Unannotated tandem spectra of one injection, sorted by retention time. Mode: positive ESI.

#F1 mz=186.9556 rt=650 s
MZ	rel. int.
86.096	15
90.944	23
100.942	13
102.968	13
105.933	43
118.944	21
123.942	12
127.088	12
128.950	24
130.051	12
131.977	28
145.931	20
146.960	15
153.955	16
163.113	12
163.939	85
173.081	25
181.950	100

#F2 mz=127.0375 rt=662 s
MZ	rel. int.
84.958	21
108.042	6
109.029	13
120.978	5
127.036	100

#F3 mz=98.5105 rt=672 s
MZ	rel. int.
86.000	13
87.003	100
92.104	10
96.007	50

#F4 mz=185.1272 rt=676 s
MZ	rel. int.
86.096	7
89.942	12
112.115	23
113.065	8
114.093	17
114.963	9
124.084	11
134.063	16
142.077	8
156.118	12
159.968	14
164.073	30
166.105	12
180.982	9
181.121	14
181.952	11
183.086	17
185.129	100

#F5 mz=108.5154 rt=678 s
MZ	rel. int.
77.999	8
86.005	11
87.002	100
96.007	68
98.011	6
105.012	7

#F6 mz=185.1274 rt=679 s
MZ	rel. int.
79.020	9
106.959	11
109.064	19
111.045	11
128.950	9
133.973	15
143.058	14
148.958	10
155.980	14
156.133	11
157.134	9
169.040	17
169.958	13
172.030	13
175.064	18
179.976	9
181.127	16
185.129	100

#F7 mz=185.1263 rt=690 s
MZ	rel. int.
86.095	17
96.972	14
115.095	11
117.980	13
132.965	9
142.949	9
156.962	9
157.133	12
160.959	7
161.966	9
162.007	6
163.113	5
167.129	12
173.081	14
185.128	100

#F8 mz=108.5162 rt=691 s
MZ	rel. int.
77.941	14
87.003	100
95.012	35
96.006	32

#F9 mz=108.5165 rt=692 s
MZ	rel. int.
77.999	9
87.002	58
96.008	100
105.011	11

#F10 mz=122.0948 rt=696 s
MZ	rel. int.
79.051	10
88.019	9
105.070	100
106.029	8

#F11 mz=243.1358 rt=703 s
MZ	rel. int.
96.081	7
98.063	6
114.024	5
140.143	5
152.075	4
171.017	4
197.135	13
213.119	5
225.166	10
226.154	6
243.134	100

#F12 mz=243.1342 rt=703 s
MZ	rel. int.
93.066	6
97.028	7
98.056	9
126.032	8
131.050	7
154.074	5
158.084	14
169.095	11
176.058	7
203.881	8
208.875	9
224.966	6
225.157	23
226.176	7
241.238	8
243.137	100

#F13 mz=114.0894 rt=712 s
MZ	rel. int.
99.007	15
102.949	8
108.011	15
114.089	100

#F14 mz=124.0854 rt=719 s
MZ	rel. int.
74.937	14
112.944	7
116.955	8
124.086	100

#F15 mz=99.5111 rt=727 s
MZ	rel. int.
79.996	7
86.994	8
88.003	20
88.998	12
92.998	10
97.008	100
97.029	8
98.006	15

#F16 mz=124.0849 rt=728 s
MZ	rel. int.
80.050	10
92.946	3
101.941	8
107.056	11
115.963	9
124.086	100

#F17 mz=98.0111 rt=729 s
MZ	rel. int.
74.938	38
86.003	18
88.005	37
88.019	54
96.011	100
98.013	40

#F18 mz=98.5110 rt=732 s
MZ	rel. int.
87.003	100
88.019	9
96.008	87

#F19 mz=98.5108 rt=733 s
MZ	rel. int.
77.996	10
79.016	8
86.005	15
87.004	100
88.952	9
93.980	8
96.008	43
97.005	8

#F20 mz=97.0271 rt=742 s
MZ	rel. int.
77.995	8
86.007	9
87.003	100
97.026	6

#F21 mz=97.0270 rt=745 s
MZ	rel. int.
87.003	100
88.022	8

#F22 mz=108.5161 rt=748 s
MZ	rel. int.
77.997	12
86.002	7
87.003	100
88.006	7
90.902	5
95.009	13
96.007	85
97.009	6
99.014	6
100.944	5

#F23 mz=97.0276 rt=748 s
MZ	rel. int.
87.003	100

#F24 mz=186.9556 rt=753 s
MZ	rel. int.
74.951	29
86.974	30
90.949	29
102.073	31
117.959	33
128.944	34
152.065	27
154.180	28
157.003	26
163.944	100
170.077	42
171.045	26
173.074	53
174.057	38
175.076	30
176.056	56
181.951	82
181.984	29

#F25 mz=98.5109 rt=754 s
MZ	rel. int.
86.006	8
87.003	100
90.946	5
95.011	18
96.008	53
97.009	19

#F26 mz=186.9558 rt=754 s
MZ	rel. int.
84.962	73
101.029	73
109.984	73
115.954	62
121.983	67
128.003	73
131.039	80
145.089	62
152.920	62
153.956	70
160.050	80
161.068	80
167.155	80
173.077	73
175.051	62
176.059	100
181.949	100
184.087	67

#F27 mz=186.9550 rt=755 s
MZ	rel. int.
109.076	26
119.042	38
121.053	25
126.990	28
128.947	42
131.969	42
145.929	24
161.069	84
163.115	24
163.938	67
164.073	25
164.983	25
166.133	48
170.061	38
170.076	33
177.077	38
181.950	100
184.086	73

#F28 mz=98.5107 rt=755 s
MZ	rel. int.
78.000	15
87.003	74
87.042	5
88.952	15
90.945	14
96.008	100

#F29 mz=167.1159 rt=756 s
MZ	rel. int.
84.959	100
95.047	12
99.051	5
102.953	8
102.968	23
104.963	10
120.060	12
123.090	8
124.077	10
125.987	14
132.050	11
137.069	8
139.121	29
143.993	15
145.069	8
150.089	11
153.065	8
162.009	16

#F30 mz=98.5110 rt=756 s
MZ	rel. int.
79.017	9
86.005	15
87.004	100
88.021	7
89.937	5
96.004	59
97.004	7

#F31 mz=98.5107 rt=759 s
MZ	rel. int.
87.003	100
88.021	29
96.009	29
97.008	9

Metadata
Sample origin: Escherichia coli
Mass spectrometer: maXis 4G
Medium: tryptic soy broth
Material: culture supernatant
Extract: solid-phase extraction, methanol eluate
Study: AMG Bloom Attack
Accession: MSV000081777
